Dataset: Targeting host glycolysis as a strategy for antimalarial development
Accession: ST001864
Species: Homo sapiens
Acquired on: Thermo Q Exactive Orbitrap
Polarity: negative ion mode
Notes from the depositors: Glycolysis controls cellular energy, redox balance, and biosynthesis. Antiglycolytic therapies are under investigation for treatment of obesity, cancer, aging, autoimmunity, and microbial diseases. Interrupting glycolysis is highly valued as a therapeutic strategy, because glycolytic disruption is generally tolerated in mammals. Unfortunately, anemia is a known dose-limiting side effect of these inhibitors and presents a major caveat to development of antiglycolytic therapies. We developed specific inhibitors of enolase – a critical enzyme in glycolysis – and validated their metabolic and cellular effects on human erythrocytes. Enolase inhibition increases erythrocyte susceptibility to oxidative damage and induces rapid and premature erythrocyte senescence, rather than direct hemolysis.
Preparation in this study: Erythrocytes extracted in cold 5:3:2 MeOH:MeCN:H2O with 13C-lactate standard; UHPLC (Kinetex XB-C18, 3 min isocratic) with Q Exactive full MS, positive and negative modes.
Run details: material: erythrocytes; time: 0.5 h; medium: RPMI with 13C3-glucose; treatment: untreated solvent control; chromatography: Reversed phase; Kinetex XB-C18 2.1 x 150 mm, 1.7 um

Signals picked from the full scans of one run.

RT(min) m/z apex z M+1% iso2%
0.93 99.055 7.5e3 - - -
0.95 165.058 8.6e3 - - -
0.95 123.044 8.3e3 - - -
0.97 202.025 1.0e4 - - -
0.97 142.086 8.7e3 - - -
0.99 144.040 9.2e3 - - -
0.99 141.054 7.7e3 - - -
0.99 167.056 6.3e3 - - -
1.00 200.173 8.6e3 - - -
1.00 143.008 7.3e3 - - -
1.00 101.006 7.3e3 - - -
1.01 148.039 9.9e3 - - -
1.01 118.931 7.9e3 - - -
1.01 163.039 7.4e3 - - -
1.01 369.925 7.3e3 - - -
1.01 89.924 7.2e3 - - -
1.01 267.065 6.8e3 - - -
1.01 74.031 6.7e3 - - -
1.03 118.049 7.7e3 - - -
1.03 232.869 7.2e3 - - -
1.03 94.039 7.0e3 - - -
1.04 127.997 9.6e3 - - -
1.04 168.077 8.7e3 - - -
1.04 77.011 7.6e3 - - -
1.05 173.081 1.0e4 - - -
1.05 208.072 6.8e3 - - -
1.05 75.026 6.6e3 - - -
1.57 116.931 1.0e4 - - -
1.62 133.013 1.0e4 - - -
1.62 135.055 9.9e3 - - -
1.63 222.955 1.0e4 - - -
1.69 219.098 9.0e3 - - -
1.74 318.974 8.0e3 - - -
1.76 157.011 9.7e3 - - -
1.76 214.905 9.5e3 - - -
1.76 187.097 9.4e3 - - -
1.76 187.108 9.1e3 - - -
1.76 237.116 8.8e3 - - -
1.76 152.070 8.4e3 - - -
1.77 157.097 9.7e3 - - -
1.77 123.044 9.1e3 - - -
1.77 88.047 8.8e3 - - -
1.77 173.056 8.5e3 - - -
1.78 173.117 9.2e3 - - -
1.79 98.042 1.0e4 - - -
1.79 170.027 8.9e3 - - -
1.79 185.056 8.9e3 - - -
1.79 92.926 8.9e3 - - -
1.79 169.122 7.9e3 - - -
1.81 155.107 1.0e4 - - -
1.81 200.173 8.4e3 - - -
1.82 260.104 1.0e4 - - -
1.82 197.092 8.4e3 - - -
1.86 96.031 8.4e3 - - -
1.87 211.133 1.0e4 - - -
1.87 393.963 1.0e4 - - -
1.87 151.061 9.1e3 - - -
1.87 392.965 7.9e3 - - -
1.88 123.044 7.6e3 - - -
1.90 129.066 9.3e3 - - -
1.90 167.056 9.3e3 - - -
1.90 125.927 9.0e3 - - -
1.90 73.039 7.9e3 - - -
1.91 207.967 1.0e4 - - -
1.91 97.028 1.0e4 - - -
1.91 173.081 9.5e3 - - -
1.91 233.867 9.0e3 - - -
1.91 89.924 8.1e3 - - -
1.91 80.013 7.7e3 - - -
1.91 162.102 7.6e3 - - -
1.91 142.013 7.1e3 - - -
1.94 142.995 8.6e3 - - -
1.98 237.116 8.7e3 - - -
2.00 118.950 9.7e3 - - -
2.00 173.117 9.5e3 - - -
2.00 159.065 7.5e3 - - -
2.01 116.042 8.7e3 - - -
2.03 197.092 9.5e3 - - -
2.03 159.938 9.5e3 - - -
2.03 267.065 9.2e3 - - -
2.04 92.926 9.2e3 - - -
2.04 237.973 8.3e3 - - -
2.04 74.031 8.0e3 - - -
2.05 157.011 7.4e3 - - -
2.07 185.081 1.0e4 - - -
2.07 130.094 8.4e3 - - -
2.08 172.097 9.1e3 - - -
2.08 164.034 8.8e3 - - -
2.08 87.035 7.7e3 - - -
2.08 94.039 7.5e3 - - -
2.08 160.060 7.0e3 - - -
2.09 223.118 8.7e3 - - -
2.09 75.035 6.9e3 - - -
2.11 214.905 6.4e3 - - -
2.12 119.008 8.9e3 - - -
2.13 75.026 9.1e3 - - -
2.13 137.054 8.8e3 - - -
2.13 141.010 7.4e3 - - -
2.13 159.047 6.6e3 - - -
2.16 167.056 1.0e4 - - -
2.16 168.029 8.3e3 - - -
2.16 61.988 6.1e3 - - -
2.17 157.097 9.0e3 - - -
2.17 116.919 7.4e3 - - -
2.18 60.987 9.5e3 - - -
2.18 173.056 8.3e3 - - -
2.18 183.040 7.0e3 - - -
2.20 207.105 6.4e3 - - -
2.24 96.975 1.0e4 - - -
2.24 215.042 1.0e4 - - -
2.24 109.022 8.0e3 - - -
2.24 169.122 8.0e3 - - -
2.24 101.006 6.9e3 - - -
2.26 178.043 9.1e3 - - -
2.26 116.931 8.8e3 - - -
2.26 195.051 8.7e3 - - -
2.26 338.060 7.9e3 - - -
2.28 171.065 7.1e3 - - -
2.28 193.061 6.5e3 - - -
2.29 200.173 9.4e3 - - -
2.29 264.160 9.1e3 - - -
2.29 60.987 8.9e3 - - -
2.29 118.931 8.5e3 - - -
2.29 138.038 7.8e3 - - -
2.29 159.065 7.2e3 - - -
2.30 214.071 9.5e3 - - -
2.30 211.133 8.3e3 - - -
2.32 157.993 8.0e3 - - -
2.32 185.081 7.6e3 - - -
2.34 392.965 7.6e3 - - -
2.34 141.010 7.6e3 - - -
2.34 125.927 6.6e3 - - -
2.35 133.013 9.2e3 - - -
2.35 142.013 8.8e3 - - -
2.35 127.997 8.7e3 - - -
2.35 130.094 8.4e3 - - -
2.35 149.023 8.2e3 - - -
2.35 131.008 7.9e3 - - -
2.35 118.950 7.7e3 - - -
2.35 106.917 7.6e3 - - -
2.35 213.925 7.5e3 - - -
2.35 88.011 6.5e3 - - -
2.35 69.010 6.5e3 - - -
2.37 190.949 9.0e3 - - -
2.39 108.055 6.7e3 - - -
2.41 207.105 7.5e3 - - -
2.41 270.943 7.2e3 - - -
2.42 94.039 9.0e3 - - -
2.42 172.957 7.8e3 - - -
2.42 162.103 7.1e3 - - -
2.43 74.031 7.5e3 - - -
2.43 75.018 6.8e3 - - -
2.45 141.054 9.0e3 - - -
2.45 121.050 8.6e3 - - -
2.45 393.963 7.0e3 - - -
2.46 125.023 9.7e3 - - -
2.46 213.149 7.9e3 - - -
2.46 254.959 7.8e3 - - -
2.46 142.995 7.5e3 - - -
2.46 118.049 6.9e3 - - -
2.47 169.122 9.1e3 - - -
2.47 192.958 7.7e3 - - -
2.49 97.028 8.9e3 - - -
2.49 79.956 7.9e3 - - -
2.49 82.016 7.1e3 - - -
2.49 115.002 6.8e3 - - -
2.49 123.030 6.0e3 - - -
2.50 157.097 8.6e3 - - -
2.50 80.964 8.1e3 - - -
2.51 171.047 7.5e3 - - -
2.53 148.039 9.0e3 - - -
2.53 118.931 7.6e3 - - -
2.54 178.043 6.7e3 - - -
2.55 353.049 8.6e3 - - -
2.55 223.118 6.9e3 - - -
2.55 88.011 6.3e3 - - -
2.57 149.023 8.5e3 - - -
2.58 144.102 8.3e3 - - -
2.58 187.133 7.9e3 - - -
2.58 159.047 6.8e3 - - -
2.59 142.013 7.8e3 - - -
2.59 170.027 7.6e3 - - -
2.61 138.038 7.3e3 - - -
2.63 205.072 7.9e3 - - -
2.63 167.056 7.8e3 - - -
2.63 275.966 7.0e3 - - -
2.63 139.022 6.9e3 - - -
2.63 118.950 6.7e3 - - -
2.64 99.055 8.7e3 - - -
2.64 91.930 8.3e3 - - -
2.64 172.957 7.1e3 - - -
2.66 89.924 6.6e3 - - -
2.67 159.047 8.1e3 - - -
2.67 369.925 6.2e3 - - -
2.68 237.973 9.4e3 - - -
2.68 219.007 7.6e3 - - -
2.68 131.008 7.5e3 - - -
2.70 183.040 8.3e3 - - -
2.71 130.094 6.4e3 - - -
2.74 115.021 8.1e3 - - -
